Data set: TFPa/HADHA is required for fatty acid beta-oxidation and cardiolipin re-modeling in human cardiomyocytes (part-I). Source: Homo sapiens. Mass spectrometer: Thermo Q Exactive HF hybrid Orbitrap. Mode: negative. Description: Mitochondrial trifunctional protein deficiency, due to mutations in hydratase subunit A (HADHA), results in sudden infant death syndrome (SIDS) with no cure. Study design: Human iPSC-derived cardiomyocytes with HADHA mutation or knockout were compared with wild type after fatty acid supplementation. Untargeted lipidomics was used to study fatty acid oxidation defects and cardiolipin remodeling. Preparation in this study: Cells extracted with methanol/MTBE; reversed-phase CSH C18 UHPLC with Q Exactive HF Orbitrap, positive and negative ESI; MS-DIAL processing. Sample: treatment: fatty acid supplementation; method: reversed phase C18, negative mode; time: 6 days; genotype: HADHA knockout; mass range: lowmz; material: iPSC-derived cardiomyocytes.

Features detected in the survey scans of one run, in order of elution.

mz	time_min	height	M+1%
102.9307	2.92	1.3e5	-
211.2255	2.92	1.3e5	-
333.2800	2.93	4.9e5	-
202.9868	2.93	4.1e5	-
160.9728	2.93	2.0e5	-
470.1981	2.93	1.9e5	-
223.0197	2.93	1.6e5	-
284.9906	2.93	1.5e5	-
386.3277	2.93	1.5e5	-
208.3536	2.93	1.2e5	-
405.5466	2.94	2.4e5	-
299.0060	2.94	2.2e5	-
316.1042	2.94	2.2e5	-
230.0487	2.94	2.0e5	-
211.2291	2.94	1.9e5	-
212.9278	2.94	1.9e5	-
443.2106	2.94	1.6e5	-
302.0888	2.94	1.3e5	-
100.8285	2.94	9.0e5	-
344.1356	2.94	5.0e5	-
293.1761	2.94	4.6e5	-
139.0059	2.94	4.6e5	-
220.0198	2.94	3.4e5	-
181.0086	2.94	3.1e5	-
247.0175	2.94	2.2e5	-
328.9844	2.94	2.1e5	-
304.9400	2.94	1.9e5	-
141.0522	2.94	1.7e5	-
481.3310	2.94	1.7e5	-
449.3125	2.95	8.2e5	32
491.3599	2.95	7.9e5	44
122.0348	2.95	3.1e5	-
395.2653	2.95	2.4e5	-
381.0094	2.95	2.3e5	-
627.5574	2.95	2.1e5	-
187.0090	2.95	1.2e5	-
156.0558	2.96	1.5e5	-
141.0000	2.96	4.9e5	-
119.0239	2.96	2.9e5	-
287.9942	2.96	1.5e5	-
144.0556	2.97	4.3e5	-
373.2960	2.99	7.4e5	23
188.9710	2.99	1.5e5	-
134.8935	3.00	1.9e5	-
381.3375	3.02	1.8e5	-
243.9531	3.02	1.5e5	-
117.0446	3.03	1.6e5	-
211.2287	3.05	1.9e5	-
212.9257	3.05	1.9e5	-
134.8935	3.05	3.3e5	-
579.3490	3.05	2.0e5	20
212.1005	3.05	1.2e5	-
467.3378	3.06	3.6e5	30
301.2535	3.06	2.3e5	-
453.3224	3.06	1.6e5	-
171.1018	3.06	1.3e5	-
136.8906	3.06	1.3e5	-
127.0001	3.07	8.6e5	-
143.9145	3.07	1.5e5	-
342.3015	3.08	2.4e5	-
302.0886	3.08	1.3e5	-
450.3149	3.08	2.0e5	-
269.0883	3.08	1.5e5	-
137.0345	3.08	1.3e5	-
399.3115	3.09	4.3e5	-
212.0589	3.09	3.6e5	-
142.0192	3.09	2.4e5	-
122.0347	3.09	2.4e5	-
508.3500	3.09	2.0e5	-
483.3277	3.09	1.7e5	-
287.9943	3.09	1.5e5	-
332.2700	3.09	1.5e5	-
116.9196	3.09	1.3e5	-
212.0861	3.10	8.6e5	-
184.0428	3.10	5.7e5	-
220.0197	3.10	5.2e5	-
156.9800	3.10	4.6e5	-
114.3292	3.10	3.2e5	-
441.2537	3.10	3.2e5	-
439.2836	3.10	2.3e5	-
448.2737	3.10	2.3e5	-
102.9307	3.10	2.2e5	-
159.9779	3.10	2.2e5	-
423.2259	3.10	2.2e5	-
253.2169	3.10	1.8e5	-
381.3123	3.11	4.9e5	-
382.3067	3.11	1.2e5	-
481.3305	3.11	6.8e5	25
281.9585	3.11	6.7e5	-
212.0152	3.11	6.4e5	-
319.2409	3.11	5.6e5	-
402.3125	3.11	5.5e5	-
343.2854	3.11	5.2e5	-
117.9274	3.11	4.4e5	-
304.2446	3.11	4.0e5	-
405.2600	3.11	3.4e5	-
515.3506	3.11	2.4e5	-
277.5298	3.12	9.6e5	-
379.2518	3.12	9.4e5	-
293.1761	3.12	8.0e5	-
289.1780	3.12	7.9e5	-
159.9746	3.12	7.6e5	-
101.9325	3.12	6.9e5	-
284.5785	3.12	6.8e5	-
339.1998	3.12	5.2e5	-
311.1687	3.12	5.2e5	-
529.2741	3.12	2.1e5	-
323.2566	3.12	1.9e5	-
316.1041	3.12	1.6e5	-
427.2369	3.12	1.3e5	-
212.1310	3.13	8.1e5	-
222.0166	3.13	1.6e5	-
120.0555	3.13	5.1e5	-
132.0556	3.14	3.5e5	-
344.1354	3.14	3.0e5	-
121.0395	3.15	2.0e5	-
143.9904	3.16	1.8e5	-
178.0614	3.16	1.7e5	-
118.9683	3.16	1.3e5	-
141.0000	3.16	5.0e5	-
212.0847	3.17	8.1e5	11
148.0506	3.17	1.8e5	-
211.2296	3.17	1.3e5	-
212.0965	3.19	1.3e5	-
118.0399	3.19	4.9e5	-
119.9458	3.19	4.2e5	-
112.9844	3.19	2.5e5	-
171.1018	3.19	1.5e5	-
479.3744	3.20	1.3e5	-
102.9307	3.22	1.6e5	-
457.2882	3.22	1.5e5	-
443.3379	3.22	1.2e5	-
477.3589	3.22	4.0e5	29
215.8966	3.23	1.5e5	-
212.9253	3.24	1.8e5	-
211.2287	3.24	1.7e5	-
246.9811	3.24	1.6e5	-
208.3523	3.24	1.5e5	-
739.4568	3.25	1.6e5	-
508.3497	3.25	1.5e5	-
925.5225	3.25	1.4e5	-
212.1002	3.25	1.2e5	-
212.0489	3.26	1.5e5	-
212.0967	3.26	1.4e5	-
395.2655	3.26	1.2e5	-
116.9712	3.27	2.8e5	-
222.9364	3.27	1.3e5	-
212.0651	3.28	7.7e5	-
655.1604	3.28	1.8e5	49
284.9906	3.28	1.5e5	-
165.0400	3.29	6.2e5	-
212.0590	3.29	4.0e5	-
314.0782	3.29	3.2e5	-
239.0593	3.29	3.0e5	-
315.0751	3.29	2.2e5	-
297.0471	3.29	1.5e5	-
645.1318	3.29	1.3e5	-
116.9273	3.30	9.2e5	-
160.9729	3.30	1.6e5	-
115.9195	3.30	8.7e5	-
114.9351	3.30	2.6e5	-
134.8935	3.30	2.5e5	-
139.0059	3.30	2.2e5	-
107.0238	3.30	2.0e5	-
142.0400	3.30	1.9e5	-
243.9531	3.30	1.8e5	-
462.2573	3.30	1.4e5	-
253.2172	3.31	1.3e5	-
215.8961	3.31	1.3e5	-
212.0192	3.32	7.9e5	-
171.1381	3.32	1.3e5	-
227.2015	3.33	3.8e5	-
141.0521	3.33	3.7e5	-
241.2169	3.33	3.3e5	-
282.2521	3.33	2.8e5	-
785.4992	3.33	2.1e5	51
145.0509	3.33	1.8e5	-
137.0345	3.33	1.6e5	-
166.9829	3.33	1.5e5	-
297.2436	3.33	1.5e5	-
298.1299	3.33	1.4e5	-
445.3541	3.33	1.4e5	-
765.4724	3.33	1.3e5	-
303.2330	3.33	1.3e5	-
451.3103	3.33	1.2e5	-
157.0860	3.33	1.2e5	-
230.0488	3.34	6.7e5	-
112.9844	3.34	6.6e5	-
358.1512	3.34	6.4e5	16
104.9318	3.34	6.4e5	-
188.9709	3.34	4.8e5	-
202.9868	3.34	4.7e5	-
405.3038	3.34	4.3e5	31
615.5398	3.34	4.2e5	56
103.2630	3.34	3.5e5	-
234.9754	3.34	3.4e5	-
285.2707	3.34	3.4e5	-
416.2840	3.34	3.0e5	-
235.8439	3.34	3.0e5	-
365.2674	3.34	2.8e5	-
104.8225	3.34	2.7e5	-
587.5083	3.34	2.7e5	-
122.0347	3.34	2.6e5	-
351.2515	3.34	2.5e5	-
103.3745	3.34	2.2e5	-
262.9763	3.34	2.1e5	-
212.0550	3.34	2.1e5	-
269.0883	3.34	1.9e5	-
236.0947	3.34	1.9e5	-
323.2205	3.34	1.9e5	-
337.2361	3.34	1.9e5	-
276.9917	3.34	1.8e5	-
105.0432	3.34	1.8e5	-
235.8514	3.34	1.7e5	-
528.4175	3.34	1.6e5	-
104.9340	3.34	1.5e5	-
291.0074	3.34	1.3e5	-
203.0229	3.34	1.3e5	-
115.0752	3.34	1.3e5	-
212.9240	3.34	1.2e5	-
630.3686	3.34	1.2e5	-
571.1657	3.34	4.4e5	33
389.2911	3.34	2.6e5	17
258.2517	3.34	1.7e5	-
166.0320	3.34	1.6e5	-
672.4161	3.34	1.5e5	-
293.1759	3.35	7.1e5	-
344.1354	3.35	5.4e5	-
815.4883	3.35	3.7e5	70
741.4733	3.35	2.7e5	57
316.1040	3.35	2.2e5	-
302.0885	3.35	1.7e5	-
236.9710	3.35	1.3e5	-
648.3712	3.35	1.2e5	-
212.0160	3.36	7.0e5	-
1043.3374	3.36	2.3e5	-
211.2300	3.36	1.5e5	-
121.0283	3.36	1.4e5	-
212.1282	3.37	6.4e5	-
212.9270	3.38	2.4e5	-
139.0058	3.38	2.1e5	-
116.9273	3.39	7.7e5	-
142.0399	3.40	1.8e5	-
246.9812	3.40	1.7e5	-
115.9195	3.40	7.6e5	-
923.5071	3.40	2.9e5	51
243.9530	3.40	1.7e5	-
158.9382	3.41	1.4e5	-
122.0346	3.42	1.6e5	-
131.0352	3.42	1.3e5	-
461.3642	3.44	1.9e5	48
119.9458	3.44	3.4e5	-
741.4737	3.45	4.7e5	58
694.4676	3.45	3.9e5	41
139.0059	3.45	1.9e5	-
121.9428	3.45	1.5e5	-
463.3799	3.45	1.5e5	-
212.0860	3.46	8.6e5	11
477.3589	3.46	2.1e5	34
431.3379	3.47	2.6e5	-
409.3689	3.47	3.2e5	23
212.0151	3.48	6.0e5	-
212.0967	3.48	1.4e5	-
116.9273	3.49	8.9e5	-
159.9746	3.49	6.0e5	-
361.3116	3.49	3.2e5	26
717.4719	3.49	3.1e5	35
394.2630	3.49	6.0e5	-
841.5036	3.49	4.3e5	45
212.0933	3.49	2.7e5	-
116.9712	3.49	2.1e5	-
116.9196	3.49	1.5e5	-
108.0191	3.49	1.4e5	-
397.3322	3.49	1.3e5	-
143.9904	3.50	1.4e5	-
401.3272	3.51	3.0e5	32
212.1000	3.51	1.2e5	-
122.0347	3.52	2.2e5	-
212.0522	3.52	1.3e5	-
423.3270	3.53	1.9e5	19
899.5070	3.53	1.5e5	-
105.0446	3.53	1.3e5	-
395.2656	3.53	1.3e5	-
459.3472	3.53	1.3e5	-
115.9195	3.54	7.2e5	-
111.0188	3.54	1.2e5	-
208.3516	3.56	1.5e5	-
787.5139	3.56	3.3e5	48
369.2408	3.57	4.7e5	-
443.2475	3.57	3.2e5	34
368.2472	3.57	3.0e5	-
607.4222	3.57	2.9e5	48
481.3309	3.57	2.1e5	-
583.3778	3.57	1.2e5	-
505.3911	3.58	4.2e5	45
825.4912	3.58	2.0e5	44
742.5041	3.58	1.9e5	-
843.5191	3.59	5.1e5	54
851.4628	3.59	2.1e5	58
878.4813	3.59	1.3e5	67
875.5069	3.60	4.8e5	60
861.4918	3.60	1.6e5	51
198.3759	3.60	1.3e5	-
638.4201	3.62	4.3e5	31
675.3901	3.62	1.3e5	-
465.3258	3.62	1.2e5	-
141.0000	3.63	5.0e5	7
450.3153	3.63	4.2e5	-
136.8905	3.63	3.1e5	-
493.3598	3.63	1.8e5	-
919.4949	3.63	1.5e5	-
420.3229	3.63	1.5e5	-
298.1300	3.63	1.4e5	-
933.5103	3.63	1.3e5	-
869.4286	3.64	8.0e5	59
192.3758	3.64	3.5e5	-
837.4914	3.64	3.0e5	46
192.3814	3.64	1.8e5	-
192.6266	3.64	1.6e5	-
854.4806	3.64	1.6e5	-
311.1688	3.64	1.4e5	-
851.5065	3.65	8.8e5	45
459.3270	3.65	8.8e5	33
212.1271	3.65	3.5e5	-
302.0886	3.65	1.9e5	-
505.3323	3.65	1.5e5	-
304.2476	3.65	1.4e5	-
313.0785	3.65	7.7e5	24
239.0594	3.65	6.6e5	-
130.0399	3.65	4.5e5	-
729.1790	3.65	3.3e5	59
827.4620	3.65	3.1e5	40
116.0242	3.65	2.5e5	-
212.0853	3.66	8.6e5	-
166.0396	3.66	1.5e5	-
149.0085	3.66	1.4e5	-
855.5054	3.67	2.4e5	63
925.5227	3.67	1.9e5	61
223.0278	3.67	1.7e5	-
215.8995	3.67	1.5e5	-
640.4350	3.67	1.5e5	-
459.3482	3.68	4.9e5	29
805.4884	3.68	1.8e5	-
462.2572	3.68	1.4e5	61
116.9273	3.68	8.1e5	-
119.9458	3.68	2.6e5	-
114.9350	3.68	2.5e5	-
1167.7019	3.69	2.6e5	46
212.0967	3.71	2.2e5	-
156.9800	3.71	2.6e5	-
243.9531	3.71	1.3e5	-
445.3537	3.71	1.3e5	-
881.5204	3.72	8.5e5	49
831.5047	3.72	2.7e5	32
156.0557	3.72	1.7e5	-
212.9246	3.73	1.6e5	-
479.3744	3.73	1.2e5	-
959.3530	3.75	7.5e5	59
962.3261	3.75	4.0e5	57
945.3376	3.75	2.7e5	56
935.3097	3.75	1.8e5	62
116.9273	3.75	7.9e5	-
877.5217	3.75	2.7e5	47
212.0933	3.75	2.4e5	-
853.4783	3.75	1.6e5	-
1059.3152	3.75	1.3e5	67
719.4879	3.77	5.5e5	-
212.9274	3.77	2.1e5	-
115.9195	3.78	7.9e5	-
212.1277	3.78	4.7e5	-
857.5198	3.78	4.1e5	60
211.2259	3.78	1.6e5	-
208.3524	3.78	1.4e5	-
425.3064	3.79	3.4e5	27
720.4914	3.79	2.3e5	19
716.4329	3.79	2.2e5	62
675.3907	3.79	1.6e5	-
220.0197	3.79	1.4e5	-
901.5232	3.79	1.3e5	54
158.9382	3.80	1.5e5	-
102.9307	3.80	1.3e5	-
481.3308	3.81	2.3e5	-
122.0348	3.81	2.2e5	-
825.5162	3.81	1.6e5	-
851.5068	3.81	1.5e5	-
537.3800	3.81	1.4e5	-
212.1341	3.82	5.3e5	-
212.0556	3.82	2.6e5	-
116.9713	3.82	1.3e5	-
116.9273	3.83	8.1e5	-
101.9325	3.83	4.4e5	-
845.5350	3.83	3.7e5	56
508.3497	3.83	2.1e5	-
831.5050	3.83	1.7e5	49
789.5305	3.83	1.4e5	-
363.3272	3.83	3.9e5	-
505.3328	3.83	1.6e5	-
519.3482	3.83	1.4e5	-
215.9002	3.83	1.2e5	-
803.4626	3.84	1.6e5	-
